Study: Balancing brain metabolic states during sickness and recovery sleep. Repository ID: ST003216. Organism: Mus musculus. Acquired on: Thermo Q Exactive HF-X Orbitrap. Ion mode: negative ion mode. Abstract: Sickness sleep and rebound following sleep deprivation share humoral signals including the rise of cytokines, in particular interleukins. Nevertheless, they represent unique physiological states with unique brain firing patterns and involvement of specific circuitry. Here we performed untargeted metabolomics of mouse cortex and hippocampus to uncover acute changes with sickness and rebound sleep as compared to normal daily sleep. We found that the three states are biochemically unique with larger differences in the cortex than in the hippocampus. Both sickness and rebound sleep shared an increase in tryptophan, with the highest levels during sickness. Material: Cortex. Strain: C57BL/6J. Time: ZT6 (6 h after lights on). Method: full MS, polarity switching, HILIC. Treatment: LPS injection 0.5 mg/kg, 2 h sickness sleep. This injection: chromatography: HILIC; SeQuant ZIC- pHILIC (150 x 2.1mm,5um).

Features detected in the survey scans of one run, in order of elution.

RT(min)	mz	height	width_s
10.06	125.024	1.2e6	10
10.06	398.886	1.1e6	10
10.06	78.965	8.3e5	6
10.06	194.923	7.7e5	9
10.06	141.019	5.8e5	9
10.06	78.953	5.1e5	8
10.06	298.858	4.9e5	10
10.06	176.932	4.4e5	7
10.06	496.863	3.3e5	9
10.06	97.248	2.8e5	9
10.06	176.916	2.8e5	11
10.06	96.692	2.7e5	9
10.08	326.989	5.8e5	9
10.08	113.024	5.5e5	90
10.08	143.035	2.9e5	15
10.08	74.991	2.7e5	45
10.09	259.022	2.7e6	3
10.09	272.933	1.6e6	28
10.09	610.800	1.1e6	11
10.09	93.001	9.8e5	44
10.09	394.856	5.8e5	27
10.09	202.932	3.9e5	10
10.11	115.076	4.5e6	10
10.11	156.946	3.7e6	13
10.11	334.879	2.7e6	10
10.11	216.928	1.4e6	29
10.11	314.905	1.0e6	21
10.11	316.869	1.0e6	11
10.11	230.991	8.0e5	3
10.11	412.882	6.8e5	13
10.11	370.910	6.7e5	15
10.11	285.019	5.2e5	8
10.11	178.951	3.0e5	10
10.13	71.014	5.4e5	4
10.13	198.918	3.0e5	27
10.13	231.098	3.0e5	9
10.15	133.042	4.4e5	9
10.15	436.828	3.6e5	10
10.17	356.999	1.4e6	8
10.17	238.977	1.4e6	8
10.17	166.994	1.2e6	39
10.17	308.057	7.5e5	27
10.17	237.980	3.6e5	9
10.17	133.462	2.8e5	9
10.17	132.568	2.8e5	9
10.19	275.021	4.2e6	7
10.19	138.019	3.9e6	7
10.19	219.175	3.9e6	24
10.19	230.991	2.2e6	9
10.19	274.025	1.1e6	7
10.19	72.993	5.3e5	10
10.19	290.981	3.7e5	6
10.19	169.087	3.3e5	83
10.19	261.038	2.7e5	9
10.21	89.024	3.7e6	10
10.21	84.009	1.7e6	9
10.21	560.140	1.2e6	9
10.21	231.135	9.3e5	9
10.21	71.014	8.8e5	9
10.23	308.992	3.0e5	8
10.24	133.027	2.1e6	3
10.26	143.108	3.4e6	10
10.26	129.092	2.8e6	38
10.26	266.088	4.3e5	8
10.28	174.041	3.4e6	14
10.28	221.060	8.6e5	9
10.30	133.026	6.5e5	7
10.30	189.052	6.2e5	9
10.30	96.977	5.2e5	8
10.32	116.928	1.0e6	8
10.32	168.991	9.8e5	8
10.32	178.884	3.2e5	53
10.34	289.033	2.7e6	9
10.34	254.913	2.5e6	18
10.34	89.024	1.1e6	7
10.34	387.010	4.7e5	8
10.36	135.030	4.3e6	11
10.36	156.946	3.2e6	5
10.36	174.947	1.5e6	16
10.36	207.015	1.0e6	10
10.36	236.903	1.0e6	27
10.36	535.037	3.6e5	14
10.38	205.035	7.7e5	9
10.38	417.020	2.9e5	8
10.39	319.043	2.2e6	8
10.41	73.029	1.9e6	25
10.41	112.052	1.8e6	14
10.41	314.880	4.7e5	26
10.41	152.986	3.5e5	12
10.43	282.020	9.1e5	9
10.45	84.009	1.7e6	18
10.47	289.115	5.7e5	8
10.49	241.012	7.3e5	9
10.51	143.108	3.1e6	11
10.51	174.041	3.0e6	69
10.51	196.895	3.0e6	6
10.51	180.522	1.3e6	5
10.51	170.997	3.8e5	32
10.51	106.041	3.5e5	6
10.53	157.123	4.6e6	28
10.53	429.087	2.3e6	9
10.53	88.040	7.0e5	47
10.53	426.022	6.0e5	8
10.53	425.080	4.2e5	9
10.53	527.958	4.1e5	8
10.55	363.048	4.0e5	9
10.55	263.475	3.2e5	8
10.56	179.056	1.7e6	21
10.56	460.028	1.1e6	10
10.56	538.015	9.3e5	11
10.56	725.109	5.6e5	8
10.56	384.032	4.2e5	11
10.56	147.030	4.0e5	26
10.56	482.009	3.9e5	10
10.58	536.069	5.6e5	8
10.60	96.977	3.7e5	18
10.62	196.895	3.4e6	11
10.62	174.947	1.5e6	12
10.62	176.936	1.1e6	8
10.62	274.872	8.1e5	24
10.62	209.030	5.2e5	6
10.62	265.148	3.6e5	46
10.62	195.906	3.1e5	19
10.64	241.059	1.6e6	10
10.64	252.924	3.5e5	15
10.64	94.038	2.9e5	86
10.64	234.914	2.8e5	20
10.64	272.883	2.8e5	12
10.68	275.089	2.0e6	7
10.68	166.994	1.3e6	67
10.70	194.906	2.4e6	19
10.70	356.999	2.2e6	8
10.70	519.052	1.4e6	7
10.70	358.948	8.4e5	8
10.70	416.966	5.8e5	8
10.70	337.000	5.8e5	8
10.70	96.960	4.9e5	32
10.70	378.981	3.7e5	8
10.70	180.900	3.2e5	28
10.70	117.929	3.1e5	15
10.72	116.928	2.6e6	23
10.72	209.030	2.1e6	10
10.72	313.004	5.8e5	7
10.73	165.040	2.7e6	8
10.73	401.060	2.7e6	5
10.73	314.890	1.3e6	28
10.73	563.113	1.2e6	5
10.73	202.988	4.5e5	7
10.73	147.030	4.5e5	7
10.73	294.915	4.0e5	11
10.73	261.073	3.5e5	6
10.75	138.020	3.8e6	49
10.75	219.175	3.7e6	71
10.75	434.986	2.7e6	8
10.75	234.923	1.7e6	12
10.75	134.047	1.7e6	60
10.75	176.961	8.2e5	3
10.75	372.902	6.8e5	5
10.75	403.008	5.5e5	5
10.75	401.051	5.5e5	3
10.75	96.009	4.6e5	6
10.75	402.011	4.0e5	6
10.75	252.934	3.7e5	15
10.75	259.013	3.3e5	7
10.75	149.009	3.1e5	8
10.77	121.029	4.3e6	60
10.77	93.034	4.1e6	61
10.77	151.038	4.0e6	7
10.77	143.108	3.6e6	27
10.77	726.795	2.3e6	3
10.77	392.877	1.1e6	3
10.77	358.906	7.4e5	4
10.77	374.866	7.3e5	4
10.77	448.897	6.8e5	8
10.77	550.830	6.1e5	7
10.77	130.033	5.9e5	4
10.77	489.076	4.2e5	5
10.79	92.022	4.0e5	48
10.79	155.108	3.8e5	3
10.79	272.887	3.7e5	6
10.79	272.924	3.6e5	3
10.79	183.005	2.9e5	20
10.81	360.950	3.4e6	6
10.83	156.949	2.8e6	12
10.83	184.986	1.8e6	10
10.83	248.887	7.4e5	14
10.85	548.854	3.5e6	10
10.85	87.476	3.2e6	14
10.85	205.938	1.2e6	14
10.85	724.818	9.3e5	10
10.85	249.885	8.7e5	16
10.85	107.963	4.8e5	8
10.86	106.965	3.1e6	10
10.86	790.832	2.5e6	12
10.86	175.632	2.2e6	10
10.86	966.796	2.2e6	27
10.86	174.284	2.2e6	11
10.86	407.838	1.3e6	12
10.86	131.722	8.5e5	14
10.86	152.035	7.6e5	697
